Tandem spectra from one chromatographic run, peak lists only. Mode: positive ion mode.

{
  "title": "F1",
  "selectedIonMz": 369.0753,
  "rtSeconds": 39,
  "peaks": [[135.002,100],[207.023,90],[210.078,19],[205.029,17],[219.014,10],[140.067,9],[177.034,8],[142.120,7],[188.070,6],[203.100,5],[187.017,5],[266.040,4],[137.079,4],[182.934,4],[133.008,4],[118.068,3],[156.077,3],[158.093,3]]
}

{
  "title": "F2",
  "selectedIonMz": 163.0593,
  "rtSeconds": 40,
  "peaks": [[103.053,100],[120.080,64],[77.037,32],[93.068,6],[105.070,4],[140.052,4]]
}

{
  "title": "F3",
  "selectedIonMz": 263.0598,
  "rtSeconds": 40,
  "peaks": [[219.017,100],[128.984,58],[173.011,56],[185.039,13],[237.027,13],[144.961,11],[201.004,10],[174.991,8],[181.093,7],[101.000,6],[157.968,5],[115.966,5],[146.994,5],[137.048,4],[191.023,4],[85.028,4],[92.964,4],[154.036,4]]
}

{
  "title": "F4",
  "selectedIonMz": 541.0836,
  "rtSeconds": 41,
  "peaks": [[234.989,100],[188.984,38],[307.009,13],[233.981,11],[235.992,8],[232.994,5],[160.988,5],[205.989,4],[238.985,3],[186.988,3],[189.986,2],[279.015,2],[177.991,2]]
}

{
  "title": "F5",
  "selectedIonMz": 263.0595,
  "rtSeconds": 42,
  "peaks": [[219.016,100],[173.011,39],[128.984,37],[185.043,21],[144.960,18],[201.009,11],[143.996,10],[146.996,10],[237.027,10],[135.001,9],[118.085,8],[191.020,8],[223.011,8],[100.989,8],[84.042,7],[181.096,7],[129.991,7],[174.990,5]]
}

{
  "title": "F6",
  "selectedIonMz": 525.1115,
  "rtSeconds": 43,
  "peaks": [[219.018,100],[291.039,37],[173.011,34],[207.023,19],[237.027,17],[201.005,14],[273.027,12],[245.037,11],[363.061,8],[263.043,7],[145.019,5],[128.983,5],[232.061,5],[205.027,4],[191.022,3],[175.014,3],[459.561,2],[202.011,2]]
}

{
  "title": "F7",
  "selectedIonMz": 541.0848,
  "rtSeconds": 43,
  "peaks": [[234.989,100],[188.984,54],[307.011,17],[233.982,12],[160.988,9],[116.963,8],[232.062,6],[216.981,6],[186.986,5],[206.993,4],[279.023,4],[238.985,4],[162.968,4],[253.003,3],[332.137,3],[379.035,3],[313.020,2],[319.195,2]]
}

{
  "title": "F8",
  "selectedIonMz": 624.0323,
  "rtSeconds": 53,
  "peaks": [[622.028,100],[540.006,10],[477.989,4],[558.014,4],[475.993,2],[393.971,2]]
}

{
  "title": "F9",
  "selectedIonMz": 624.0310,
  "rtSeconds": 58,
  "peaks": [[622.029,100],[540.005,12],[477.988,4],[558.015,3],[475.991,3],[393.970,3],[413.977,2],[455.988,2]]
}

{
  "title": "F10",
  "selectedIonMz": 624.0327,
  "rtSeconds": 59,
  "peaks": [[622.030,100],[540.005,13],[477.989,4],[558.016,3],[393.969,3],[624.032,3],[455.986,2],[475.994,2]]
}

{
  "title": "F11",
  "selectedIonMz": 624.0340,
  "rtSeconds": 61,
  "peaks": [[622.029,100],[540.006,11],[477.988,4],[558.016,4],[475.993,3]]
}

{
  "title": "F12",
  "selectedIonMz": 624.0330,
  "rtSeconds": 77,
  "peaks": [[622.030,100],[540.006,11],[558.016,4],[477.987,3],[624.035,3],[393.971,2],[475.991,2]]
}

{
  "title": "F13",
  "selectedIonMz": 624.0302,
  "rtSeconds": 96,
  "peaks": [[622.029,100],[540.005,11],[477.989,3],[558.015,3],[393.971,2],[455.987,2],[475.994,2]]
}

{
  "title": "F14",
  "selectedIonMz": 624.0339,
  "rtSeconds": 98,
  "peaks": [[622.029,100],[540.006,10],[477.990,4],[558.016,3],[475.992,3],[624.032,2],[393.972,2],[455.987,2]]
}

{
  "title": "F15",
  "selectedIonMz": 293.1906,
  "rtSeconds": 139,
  "peaks": [[202.107,100],[102.090,51],[193.138,48],[123.115,30],[145.049,27],[81.069,5],[128.104,5],[228.123,5],[204.114,4],[293.190,4],[206.147,4],[284.189,3],[95.085,3],[184.169,3],[84.080,2]]
}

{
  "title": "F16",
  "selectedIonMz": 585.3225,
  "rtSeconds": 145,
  "peaks": [[344.182,100],[585.318,43],[226.118,34],[242.150,33],[199.106,30],[202.102,25],[102.090,23],[197.132,17],[70.064,16],[86.096,15],[357.180,14],[229.118,12],[309.152,12],[346.190,11],[515.130,11],[128.106,11],[493.155,10],[338.143,10]]
}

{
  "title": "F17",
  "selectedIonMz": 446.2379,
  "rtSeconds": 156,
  "peaks": [[102.089,100],[446.236,38],[145.050,31],[123.115,27],[362.717,9],[405.173,8],[232.116,7],[99.059,7],[339.083,7],[226.075,7],[316.670,6],[348.047,6],[401.104,6],[86.096,6],[111.064,6],[378.144,5],[386.052,5],[387.284,5]]
}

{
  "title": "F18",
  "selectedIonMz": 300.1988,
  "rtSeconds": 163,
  "peaks": [[202.106,100],[102.091,90],[193.137,56],[123.115,55],[216.121,40],[145.050,27],[217.126,15],[81.068,14],[159.064,13],[257.248,12],[284.189,10],[197.048,10],[143.093,9],[224.095,9],[156.073,9],[124.119,9],[86.094,7],[228.143,7]]
}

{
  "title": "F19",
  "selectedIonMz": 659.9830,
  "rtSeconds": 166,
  "peaks": [[657.320,100],[245.111,25],[556.269,17],[489.233,9],[451.204,7],[316.167,6],[321.210,6],[235.039,6],[155.084,5],[613.289,5],[446.188,5],[595.315,5],[362.139,5],[84.042,4],[269.183,4],[460.699,4],[519.231,4],[199.144,4]]
}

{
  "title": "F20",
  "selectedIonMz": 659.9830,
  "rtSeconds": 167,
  "peaks": [[657.322,100],[245.113,51],[658.323,40],[556.269,25],[217.129,14],[489.224,13],[316.162,12],[341.189,11],[595.320,11],[229.154,10],[503.220,10],[615.272,9],[639.320,8],[213.083,8],[415.228,7],[463.097,7],[552.263,7],[284.198,7]]
}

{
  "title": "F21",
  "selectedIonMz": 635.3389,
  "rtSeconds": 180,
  "peaks": [[314.171,100],[217.119,44],[70.064,32],[289.122,16],[576.242,15],[427.255,14],[199.106,13],[448.218,12],[211.148,11],[195.111,11],[148.035,10],[294.185,9],[391.234,8],[230.115,8],[188.105,7],[226.071,7],[268.171,7],[359.170,7]]
}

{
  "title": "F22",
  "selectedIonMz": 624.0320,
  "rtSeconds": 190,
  "peaks": [[622.029,100],[540.004,11],[477.989,4],[558.014,4],[475.991,3],[624.033,2],[393.970,2]]
}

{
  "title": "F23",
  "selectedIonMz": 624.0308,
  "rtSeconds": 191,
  "peaks": [[622.029,100],[540.005,11],[477.990,6],[558.016,4],[475.992,3],[393.968,3]]
}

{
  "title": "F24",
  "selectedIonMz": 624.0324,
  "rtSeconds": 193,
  "peaks": [[622.030,100],[540.006,12],[477.990,3],[558.014,3],[624.032,3],[393.969,2],[455.989,2],[475.994,2]]
}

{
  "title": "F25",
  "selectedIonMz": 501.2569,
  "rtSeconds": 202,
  "peaks": [[230.113,100],[365.219,14],[213.085,11],[337.222,11],[70.065,6],[399.197,5],[229.152,5],[338.226,4],[366.212,4],[183.149,4],[155.083,4],[133.058,3],[252.133,3],[480.749,3],[321.211,3],[484.292,3],[329.190,3],[120.082,2]]
}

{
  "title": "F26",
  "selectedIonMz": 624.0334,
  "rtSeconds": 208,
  "peaks": [[622.028,100],[540.005,10],[477.990,3],[558.016,3],[393.969,2],[624.034,2]]
}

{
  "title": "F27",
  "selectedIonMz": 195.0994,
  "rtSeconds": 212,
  "peaks": [[169.078,100],[135.041,86],[141.084,71],[97.988,61],[83.087,37],[179.098,37],[136.076,36],[155.031,33],[119.972,31],[139.076,31],[150.094,31],[143.999,29],[183.080,27],[136.931,26]]
}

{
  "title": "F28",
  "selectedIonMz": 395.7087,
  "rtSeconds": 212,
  "peaks": [[261.125,100],[136.074,63],[229.153,60],[155.079,57],[217.132,56],[233.126,38],[295.191,37],[318.141,35],[381.312,34],[211.143,32],[245.126,32],[393.214,31],[270.144,29],[335.167,23],[329.992,21],[70.063,20],[302.152,20],[115.959,20]]
}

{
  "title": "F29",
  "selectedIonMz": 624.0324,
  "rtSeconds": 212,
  "peaks": [[622.029,100],[540.005,11],[477.987,4],[558.016,3],[475.994,2],[393.969,2]]
}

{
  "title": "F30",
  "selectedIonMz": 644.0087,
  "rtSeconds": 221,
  "peaks": [[644.008,100],[244.127,24],[229.152,16],[147.080,15],[584.726,10],[163.089,9],[287.098,8],[416.085,8],[102.089,8],[349.160,8],[356.125,8],[374.952,8],[544.158,8],[389.158,8],[520.288,8],[547.652,8],[184.066,8],[394.165,8]]
}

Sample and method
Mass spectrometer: impact
Study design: Pseudomonas aeruginosa PAO1 was grown statically for 72 h in synthetic cystic fibrosis sputum medium (SCFM1) with or without 0.5% porcine gastric mucin. The study asks how mucin changes secondary metabolite production, including siderophores. Uninoculated medium controls and standard mixes were also run.
Sample: medium: SCFM1; run type: medium control; time: 72 h
Title: Porcine Gastric Mucin Impacts Pseudomonas aeruginosa Chemotype
